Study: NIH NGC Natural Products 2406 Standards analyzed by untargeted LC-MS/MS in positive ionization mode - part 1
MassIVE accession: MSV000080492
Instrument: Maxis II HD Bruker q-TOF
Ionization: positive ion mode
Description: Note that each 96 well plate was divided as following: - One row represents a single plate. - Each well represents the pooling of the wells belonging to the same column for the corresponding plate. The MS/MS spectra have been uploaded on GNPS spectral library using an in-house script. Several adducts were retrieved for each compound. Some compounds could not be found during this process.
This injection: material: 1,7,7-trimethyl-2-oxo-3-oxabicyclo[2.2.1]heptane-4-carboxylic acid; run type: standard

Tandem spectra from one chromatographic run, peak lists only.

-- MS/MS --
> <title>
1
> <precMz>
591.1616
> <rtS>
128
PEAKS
247.085,100; 289.077,96; 307.087,96
411.083,80; 229.076,49; 351.079,35
393.078,24; 531.159,23; 248.087,21
333.065,20; 393.193,18; 273.065,18
323.085,13; 271.071,13

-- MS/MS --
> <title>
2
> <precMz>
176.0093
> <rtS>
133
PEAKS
95.009,100; 86.003,92; 104.014,47
125.012,34; 116.006,31; 146.010,18
76.996,14; 94.989,14; 86.995,12
108.003,10; 105.012,9; 96.004,8
99.008,8; 124.994,6

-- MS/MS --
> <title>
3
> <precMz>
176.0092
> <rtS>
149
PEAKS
95.010,100; 95.997,29; 104.015,21
125.011,20; 86.004,15; 116.006,13
77.987,12; 100.983,8; 85.971,7
76.999,5; 105.014,5; 146.006,5
137.136,4; 106.992,4

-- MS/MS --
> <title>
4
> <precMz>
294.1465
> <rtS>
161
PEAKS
79.020,100; 105.069,17; 128.060,14
102.043,8; 93.068,7; 224.086,6
238.089,6; 145.070,6; 176.143,6
72.078,4; 107.048,4; 81.016,4
149.126,4; 170.999,3

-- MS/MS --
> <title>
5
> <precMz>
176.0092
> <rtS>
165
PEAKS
95.010,100; 104.014,44; 86.003,31
116.007,25; 146.007,18; 117.003,13
95.998,11; 86.993,8; 97.004,5
87.999,5; 118.947,4; 76.990,3
125.012,3; 97.027,3

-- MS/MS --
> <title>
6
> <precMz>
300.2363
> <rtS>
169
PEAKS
205.196,100; 121.101,74; 149.133,38
93.070,30; 222.224,22; 107.086,16
135.116,13; 81.070,10; 123.118,9
122.104,6; 223.082,6; 109.100,6
163.147,6; 95.084,5

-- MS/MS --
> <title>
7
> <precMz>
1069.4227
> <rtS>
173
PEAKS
299.082,100; 487.167,62; 281.072,15
469.156,15; 488.169,14; 675.253,11
300.088,8; 317.092,6; 263.063,6
451.145,4; 676.257,4; 431.104,4
282.070,2; 489.179,2

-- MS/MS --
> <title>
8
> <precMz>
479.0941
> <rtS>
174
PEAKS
299.083,100; 359.087,64; 341.079,39
237.079,27; 281.071,21; 401.080,17
300.087,16; 255.093,13; 360.090,10
219.070,9; 218.012,8; 323.070,7
317.094,6; 299.050,6

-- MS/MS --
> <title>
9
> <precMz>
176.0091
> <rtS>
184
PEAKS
95.010,100; 104.013,40; 86.003,37
125.011,25; 116.006,20; 95.997,9
79.021,9; 146.009,7; 81.996,4
77.988,4; 86.037,4; 106.999,4
110.132,4; 137.002,4

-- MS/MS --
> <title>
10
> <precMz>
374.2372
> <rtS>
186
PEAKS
296.222,100; 203.179,97; 147.117,60
133.101,18; 119.085,16; 121.101,13
105.072,12; 297.223,11; 237.184,10
107.085,10; 161.132,9; 95.085,9
109.101,9; 145.102,6

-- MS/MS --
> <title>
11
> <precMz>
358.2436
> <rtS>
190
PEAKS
203.180,100; 147.117,88; 221.189,75
280.226,52; 105.071,49; 133.100,39
119.086,35; 123.118,26; 161.132,24
204.187,20; 160.124,16; 121.101,15
81.070,12; 93.069,11

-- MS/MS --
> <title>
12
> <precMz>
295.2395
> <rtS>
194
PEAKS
219.176,100; 121.065,62; 135.081,35
135.119,29; 163.112,26; 107.086,18
131.086,17; 93.072,15; 201.170,14
149.099,13; 191.181,13; 278.218,12
159.116,12; 160.122,10

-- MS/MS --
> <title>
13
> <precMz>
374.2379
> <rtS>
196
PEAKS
119.086,100; 203.181,89; 105.071,70
219.174,53; 175.149,45; 120.092,42
121.102,38; 133.102,32; 161.134,23
117.071,22; 131.083,21; 177.130,21
109.068,18; 107.086,17

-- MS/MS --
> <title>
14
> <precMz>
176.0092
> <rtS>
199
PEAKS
95.009,100; 116.006,45; 104.017,37
86.005,27; 76.997,14; 125.012,13
146.010,10; 96.001,9; 77.986,8
86.996,7; 107.992,6; 95.086,6
95.122,5; 118.004,4

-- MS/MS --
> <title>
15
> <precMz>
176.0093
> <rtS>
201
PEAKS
95.009,100; 104.015,76; 116.006,42
86.003,34; 125.014,27; 107.002,17
87.994,12; 87.000,11; 77.000,10
90.075,9; 95.997,9; 86.036,7
103.983,5; 98.047,5

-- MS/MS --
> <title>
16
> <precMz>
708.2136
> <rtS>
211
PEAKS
365.101,100; 366.104,29; 265.048,18
367.106,3; 266.051,3

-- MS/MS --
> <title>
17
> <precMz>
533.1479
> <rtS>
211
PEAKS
362.094,100; 371.097,75; 271.044,48
317.036,34; 321.075,30; 83.049,27
175.034,26; 335.043,21; 533.141,21
280.055,18; 193.037,17; 243.065,16
362.042,14; 257.050,12

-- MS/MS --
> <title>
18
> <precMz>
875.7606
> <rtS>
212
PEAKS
533.151,100; 533.648,70; 271.044,57
362.092,51; 371.098,34; 83.049,26
262.039,24; 399.073,24; 534.147,23
321.073,22; 317.033,20; 559.100,19
531.097,17; 280.050,15

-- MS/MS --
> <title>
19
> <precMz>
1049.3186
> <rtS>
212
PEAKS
365.100,100; 366.104,18; 265.047,15
707.214,6; 365.050,4; 266.048,3
367.104,3; 708.219,3

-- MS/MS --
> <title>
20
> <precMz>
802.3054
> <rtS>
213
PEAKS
343.119,100; 83.049,52; 327.124,44
243.064,33; 261.078,16; 227.069,16
360.145,12; 245.082,10; 344.123,10
215.071,6; 328.127,5; 329.139,5
244.068,5; 228.074,3

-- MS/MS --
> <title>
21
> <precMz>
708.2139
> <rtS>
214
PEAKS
365.101,100; 366.104,29; 265.048,19
343.119,7; 243.066,5; 367.111,4
83.049,4; 266.049,3; 360.145,2

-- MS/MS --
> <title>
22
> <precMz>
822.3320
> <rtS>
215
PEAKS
227.074,100; 245.078,94; 481.149,91
329.143,88; 343.120,84; 83.048,55
381.070,28; 330.142,23; 251.071,22
327.129,19; 481.257,17; 215.067,16
261.073,16; 360.143,15

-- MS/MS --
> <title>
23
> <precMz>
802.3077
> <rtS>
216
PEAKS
343.119,100; 243.066,43; 83.049,34
261.072,18; 245.081,14; 344.122,14
360.143,14; 329.137,12; 227.073,9
327.126,6; 215.071,6; 159.044,3
244.065,3; 345.122,3

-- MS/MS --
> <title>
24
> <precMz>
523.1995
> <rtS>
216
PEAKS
245.081,100; 329.141,46; 175.037,27
171.086,18; 343.125,14; 246.086,13
344.126,12; 177.055,11; 260.111,11
181.067,10; 217.084,10; 289.070,9
303.083,9; 129.040,8

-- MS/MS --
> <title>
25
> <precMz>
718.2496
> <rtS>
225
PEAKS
153.091,100; 441.155,98; 261.075,93
243.064,60; 135.080,48; 215.071,36
459.167,32; 701.226,28; 718.249,25
125.096,25; 107.084,23; 163.077,16
442.157,14; 262.081,12

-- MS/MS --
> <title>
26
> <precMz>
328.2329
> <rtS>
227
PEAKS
121.101,100; 205.194,74; 93.070,31
149.132,25; 81.069,19; 135.121,11
109.102,10; 79.020,9; 107.085,7
123.117,6; 79.051,4; 206.202,4
91.054,4; 95.086,3

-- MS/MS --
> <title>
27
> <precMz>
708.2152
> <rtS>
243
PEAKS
708.217,100; 265.046,31; 465.153,25
365.102,12; 466.165,9; 251.031,9
283.060,7; 266.051,5; 237.049,3
281.044,3; 366.110,3; 519.199,3
109.104,2; 267.052,2

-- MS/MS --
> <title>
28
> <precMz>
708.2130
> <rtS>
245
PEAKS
708.210,100; 265.048,40; 365.103,35
366.103,32; 266.052,21; 251.037,15
253.079,11; 283.059,10; 466.173,9
465.160,7; 349.315,7; 83.049,7
299.164,7; 282.044,6

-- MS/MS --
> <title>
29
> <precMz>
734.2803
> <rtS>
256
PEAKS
83.048,100; 457.186,100; 243.066,92
685.242,26; 699.241,24; 343.121,23
257.079,23; 458.181,18; 585.179,17
244.067,15; 357.135,14; 617.163,13
617.201,13; 717.261,11

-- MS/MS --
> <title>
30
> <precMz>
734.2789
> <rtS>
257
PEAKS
83.048,100; 243.065,75; 457.187,51
343.117,44; 685.231,34; 585.180,31
275.095,26; 357.128,23; 261.077,18
271.098,18; 717.255,17; 617.196,14
699.204,12; 586.166,11

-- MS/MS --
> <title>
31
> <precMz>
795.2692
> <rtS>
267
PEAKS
83.048,100; 243.064,62; 457.187,44
343.118,41; 685.226,30; 261.075,22
257.080,18; 585.175,15; 215.071,15
275.091,13; 686.225,11; 357.133,11
617.197,11; 113.024,10

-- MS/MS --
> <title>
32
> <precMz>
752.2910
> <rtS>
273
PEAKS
604.233,100; 83.048,82; 404.125,80
113.022,74; 699.250,72; 605.233,37
599.182,23; 603.204,18; 405.133,17
387.117,16; 606.264,16; 121.100,14
700.256,13; 635.222,12

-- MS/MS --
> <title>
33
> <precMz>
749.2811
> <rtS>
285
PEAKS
404.124,100; 604.229,94; 699.241,76
113.022,74; 83.048,40; 504.176,29
605.235,28; 599.192,18; 405.131,16
700.245,14; 505.181,9; 717.246,9
499.141,8; 215.066,8

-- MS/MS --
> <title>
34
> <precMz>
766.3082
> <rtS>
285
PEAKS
699.240,100; 404.125,95; 604.230,93
113.022,84; 605.233,56; 83.048,44
700.244,31; 599.192,26; 504.176,24
505.178,16; 717.257,15; 405.130,10
617.194,10; 600.192,8

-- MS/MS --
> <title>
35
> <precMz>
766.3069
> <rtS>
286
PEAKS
604.228,100; 699.241,97; 113.022,79
404.124,78; 605.231,51; 700.245,35
83.048,33; 504.178,27; 717.259,25
599.190,22; 405.128,13; 505.181,12
606.235,8; 617.203,8

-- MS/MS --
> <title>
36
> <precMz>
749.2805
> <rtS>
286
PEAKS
604.232,100; 404.123,89; 113.022,82
699.242,65; 83.048,41; 605.233,39
405.130,31; 599.190,25; 700.244,24
504.181,16; 404.081,11; 499.128,9
600.193,8; 717.258,6

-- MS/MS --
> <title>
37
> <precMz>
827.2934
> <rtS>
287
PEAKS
404.124,100; 113.023,98; 604.232,84
699.245,83; 83.048,46; 605.235,39
504.172,30; 599.188,28; 405.128,15
505.180,15; 717.249,13; 499.137,12
700.253,11; 439.117,11

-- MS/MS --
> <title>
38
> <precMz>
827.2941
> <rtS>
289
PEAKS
604.229,100; 699.243,94; 113.023,74
404.126,73; 605.236,38; 504.178,29
83.047,29; 700.246,27; 599.189,17
717.250,17; 405.128,16; 505.178,11
606.237,9; 617.197,8

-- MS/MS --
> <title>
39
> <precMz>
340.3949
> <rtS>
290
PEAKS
340.393,100; 121.100,12; 79.058,3
95.087,2; 263.064,2; 275.887,2
155.982,2

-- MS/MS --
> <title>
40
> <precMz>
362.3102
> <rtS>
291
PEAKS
284.295,100; 79.020,35; 285.300,19
102.092,6; 298.870,4; 280.865,3
316.904,3; 228.230,3; 88.074,2
122.933,2; 103.055,2; 130.120,2

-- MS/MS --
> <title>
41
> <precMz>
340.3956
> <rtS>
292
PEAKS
340.396,100; 121.100,7; 81.073,3
162.213,3; 205.189,3; 149.129,2
95.051,2; 162.909,2; 72.090,2
337.860,1

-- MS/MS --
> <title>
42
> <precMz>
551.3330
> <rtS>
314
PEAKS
361.197,100; 417.258,89; 305.132,72
473.319,49; 249.068,44; 474.323,33
306.136,18; 418.265,18; 362.188,9
361.152,8; 250.068,8; 225.047,5
220.188,5; 147.916,5

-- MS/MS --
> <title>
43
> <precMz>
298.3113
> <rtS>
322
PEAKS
298.313,100; 280.306,6; 96.079,5
182.959,5; 235.899,4; 220.955,2

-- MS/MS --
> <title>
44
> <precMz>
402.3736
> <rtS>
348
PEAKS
402.372,100; 150.090,30; 105.069,12
133.084,11; 135.076,6; 270.884,5
132.085,5; 119.084,4; 166.955,3
337.920,2; 325.044,2; 116.049,2
255.863,2

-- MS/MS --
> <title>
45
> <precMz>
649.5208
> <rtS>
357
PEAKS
137.060,100; 177.093,28; 331.264,28
319.262,20; 163.075,16; 123.045,14
649.520,7; 261.193,6; 138.062,6
332.268,5; 115.085,4; 219.146,4
95.088,4; 228.067,3

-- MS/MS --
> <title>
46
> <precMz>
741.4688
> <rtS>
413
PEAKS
663.452,100; 495.261,73; 607.387,66
439.200,59; 551.325,52; 383.138,49
664.452,42; 496.264,21; 327.078,20
608.389,16; 552.331,15; 384.139,11
440.194,8; 497.261,5

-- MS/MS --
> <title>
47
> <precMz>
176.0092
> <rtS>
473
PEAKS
95.009,100; 104.015,48; 116.005,31
86.004,20; 125.011,16; 86.993,12
146.008,10; 96.000,7; 76.997,4
102.953,3; 137.003,3; 105.013,3
109.988,2; 107.001,2

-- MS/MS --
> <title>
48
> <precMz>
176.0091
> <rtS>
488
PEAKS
95.009,100; 104.014,32; 116.004,31
125.011,30; 86.004,26; 86.993,19
76.999,10; 96.002,9; 147.006,6
86.939,6; 124.971,5; 146.008,5
107.000,4; 95.057,4

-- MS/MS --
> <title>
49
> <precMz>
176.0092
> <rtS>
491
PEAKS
95.009,100; 104.015,68; 86.004,29
116.006,27; 97.005,22; 88.000,20
107.002,16; 96.000,15; 125.009,13
77.000,8; 77.987,8; 99.990,7
86.987,6; 116.102,6

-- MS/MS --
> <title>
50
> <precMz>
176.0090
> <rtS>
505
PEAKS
95.010,100; 125.013,32; 116.006,32
86.992,19; 146.008,19; 104.014,17
86.002,15; 120.962,9; 86.980,9
103.991,8; 117.001,7; 105.021,6
76.987,6; 118.002,5

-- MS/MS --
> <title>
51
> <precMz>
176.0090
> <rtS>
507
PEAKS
95.009,100; 86.004,45; 104.018,34
105.018,28; 116.004,24; 86.994,22
86.078,19; 106.849,16; 146.007,15
130.006,13; 108.001,11; 125.012,11
96.001,10; 102.951,10
